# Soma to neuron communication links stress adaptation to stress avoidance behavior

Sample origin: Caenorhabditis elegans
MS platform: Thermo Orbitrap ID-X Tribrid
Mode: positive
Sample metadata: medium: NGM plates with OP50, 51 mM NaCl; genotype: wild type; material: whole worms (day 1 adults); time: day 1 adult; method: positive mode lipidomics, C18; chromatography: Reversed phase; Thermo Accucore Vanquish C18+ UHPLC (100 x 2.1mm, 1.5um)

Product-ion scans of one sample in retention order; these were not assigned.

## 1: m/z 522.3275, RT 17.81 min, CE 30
| m/z | rel. int. |
|---|---|
| 72.3883 | 33 |
| 73.1715 | 33 |
| 88.1118 | 100 |
| 90.6450 | 37 |
| 108.2431 | 33 |
| 108.7017 | 33 |
| 135.5588 | 37 |
| 152.9427 | 33 |
| 187.0434 | 31 |
| 247.6218 | 30 |

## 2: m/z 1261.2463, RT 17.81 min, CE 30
| m/z | rel. int. |
|---|---|
| 165.3429 | 100 |
| 183.8423 | 100 |
| 202.4697 | 97 |
| 244.5940 | 94 |
| 329.8382 | 85 |

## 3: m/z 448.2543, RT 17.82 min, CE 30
| m/z | rel. int. |
|---|---|
| 55.9837 | 14 |
| 88.1118 | 100 |
| 146.8421 | 12 |
| 403.3329 | 14 |
| 424.2550 | 16 |

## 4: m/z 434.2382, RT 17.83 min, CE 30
| m/z | rel. int. |
|---|---|
| 71.3657 | 26 |
| 74.0965 | 37 |
| 88.1121 | 100 |
| 88.6182 | 26 |
| 134.3799 | 29 |
| 400.1135 | 32 |

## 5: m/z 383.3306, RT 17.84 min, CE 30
| m/z | rel. int. |
|---|---|
| 88.1116 | 28 |
| 120.9219 | 15 |
| 383.3310 | 100 |

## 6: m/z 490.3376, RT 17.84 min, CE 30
| m/z | rel. int. |
|---|---|
| 58.5468 | 15 |
| 59.0604 | 30 |
| 74.0965 | 17 |
| 74.2984 | 16 |
| 88.1117 | 100 |

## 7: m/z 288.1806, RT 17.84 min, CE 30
| m/z | rel. int. |
|---|---|
| 88.0755 | 36 |
| 106.0857 | 100 |
| 227.2015 | 22 |

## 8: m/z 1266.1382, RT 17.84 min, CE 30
| m/z | rel. int. |
|---|---|
| 218.1703 | 70 |
| 267.2323 | 73 |
| 630.5734 | 100 |
| 631.5802 | 77 |

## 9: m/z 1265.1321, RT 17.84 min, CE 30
| m/z | rel. int. |
|---|---|
| 207.7838 | 41 |
| 219.0527 | 37 |
| 273.0527 | 35 |
| 630.5778 | 100 |

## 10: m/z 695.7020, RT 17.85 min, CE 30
| m/z | rel. int. |
|---|---|
| 88.1120 | 100 |
| 191.9295 | 12 |
| 375.2677 | 13 |
| 402.8655 | 13 |

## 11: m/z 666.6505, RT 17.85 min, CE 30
| m/z | rel. int. |
|---|---|
| 114.9069 | 94 |
| 116.3808 | 88 |
| 220.8888 | 87 |
| 250.2522 | 100 |

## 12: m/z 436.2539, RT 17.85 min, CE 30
| m/z | rel. int. |
|---|---|
| 71.0856 | 15 |
| 147.1497 | 4 |
| 149.0232 | 100 |
| 167.0337 | 22 |

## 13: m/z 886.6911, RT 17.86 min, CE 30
| m/z | rel. int. |
|---|---|
| 95.0490 | 28 |
| 113.0595 | 100 |
| 173.0805 | 39 |
| 184.0747 | 9 |

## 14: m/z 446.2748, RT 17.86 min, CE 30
| m/z | rel. int. |
|---|---|
| 50.5685 | 21 |
| 52.2283 | 20 |
| 58.5157 | 21 |
| 59.0600 | 24 |
| 88.1118 | 100 |
| 102.1270 | 31 |
| 238.6816 | 23 |

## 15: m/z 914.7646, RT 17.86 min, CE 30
| m/z | rel. int. |
|---|---|
| 202.2861 | 88 |
| 222.6269 | 100 |

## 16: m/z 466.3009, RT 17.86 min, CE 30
| m/z | rel. int. |
|---|---|
| 88.1117 | 100 |
| 99.0435 | 70 |
| 147.1013 | 57 |
| 181.1596 | 62 |
| 207.9143 | 65 |
| 223.0551 | 60 |
| 307.8035 | 54 |
| 323.2657 | 58 |
| 339.8939 | 67 |

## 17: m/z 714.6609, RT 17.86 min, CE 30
| m/z | rel. int. |
|---|---|
| 97.1012 | 92 |
| 111.1170 | 60 |
| 198.8072 | 54 |
| 268.2647 | 64 |
| 339.8405 | 46 |
| 469.5351 | 46 |
| 575.7888 | 53 |
| 593.5801 | 50 |
| 652.6222 | 100 |

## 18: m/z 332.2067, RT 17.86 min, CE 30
| m/z | rel. int. |
|---|---|
| 60.0808 | 63 |
| 61.9421 | 55 |
| 88.1119 | 100 |
| 180.8739 | 57 |

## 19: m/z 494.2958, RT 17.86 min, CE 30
| m/z | rel. int. |
|---|---|
| 59.0603 | 72 |
| 71.0854 | 85 |
| 88.1121 | 100 |
| 97.1009 | 76 |
| 102.1278 | 76 |
| 165.0641 | 56 |
| 281.1857 | 55 |
| 446.7787 | 58 |

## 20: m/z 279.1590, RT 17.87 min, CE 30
| m/z | rel. int. |
|---|---|
| 149.0230 | 100 |

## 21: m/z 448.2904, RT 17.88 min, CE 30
| m/z | rel. int. |
|---|---|
| 74.0962 | 10 |
| 88.1120 | 100 |
| 99.0439 | 12 |
| 308.0555 | 10 |

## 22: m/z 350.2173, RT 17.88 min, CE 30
| m/z | rel. int. |
|---|---|
| 81.4877 | 86 |
| 93.1369 | 97 |
| 108.5872 | 80 |
| 193.7455 | 87 |
| 231.5830 | 92 |
| 256.7843 | 91 |
| 263.5293 | 100 |

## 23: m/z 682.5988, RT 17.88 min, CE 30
| m/z | rel. int. |
|---|---|
| 219.1411 | 94 |
| 310.8788 | 100 |
| 325.0727 | 90 |
| 362.3374 | 90 |
| 373.7294 | 88 |

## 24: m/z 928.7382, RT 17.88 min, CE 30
| m/z | rel. int. |
|---|---|
| 200.6926 | 73 |
| 225.6615 | 65 |
| 533.6456 | 73 |
| 892.5695 | 100 |
| 928.7269 | 79 |

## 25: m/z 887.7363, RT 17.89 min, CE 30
| m/z | rel. int. |
|---|---|
| 113.0593 | 100 |
| 173.0814 | 33 |
| 245.4713 | 19 |
| 295.4257 | 21 |
| 439.0159 | 17 |

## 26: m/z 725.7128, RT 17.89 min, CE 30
| m/z | rel. int. |
|---|---|
| 81.4462 | 43 |
| 88.1119 | 100 |
| 111.5585 | 43 |
| 159.1904 | 41 |
| 305.1412 | 37 |

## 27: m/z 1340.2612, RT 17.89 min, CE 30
| m/z | rel. int. |
|---|---|
| 146.0110 | 50 |
| 184.0739 | 73 |
| 199.2342 | 53 |
| 221.8654 | 55 |
| 360.3362 | 60 |
| 652.6310 | 100 |

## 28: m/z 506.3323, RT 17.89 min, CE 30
| m/z | rel. int. |
|---|---|
| 59.0605 | 24 |
| 88.1120 | 100 |
| 129.4540 | 18 |

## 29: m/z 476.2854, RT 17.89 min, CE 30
| m/z | rel. int. |
|---|---|
| 59.0604 | 34 |
| 88.1120 | 100 |
| 102.1189 | 33 |
| 102.1274 | 53 |

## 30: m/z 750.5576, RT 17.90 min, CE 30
| m/z | rel. int. |
|---|---|
| 88.1119 | 100 |
| 190.8896 | 3 |
| 517.3530 | 3 |
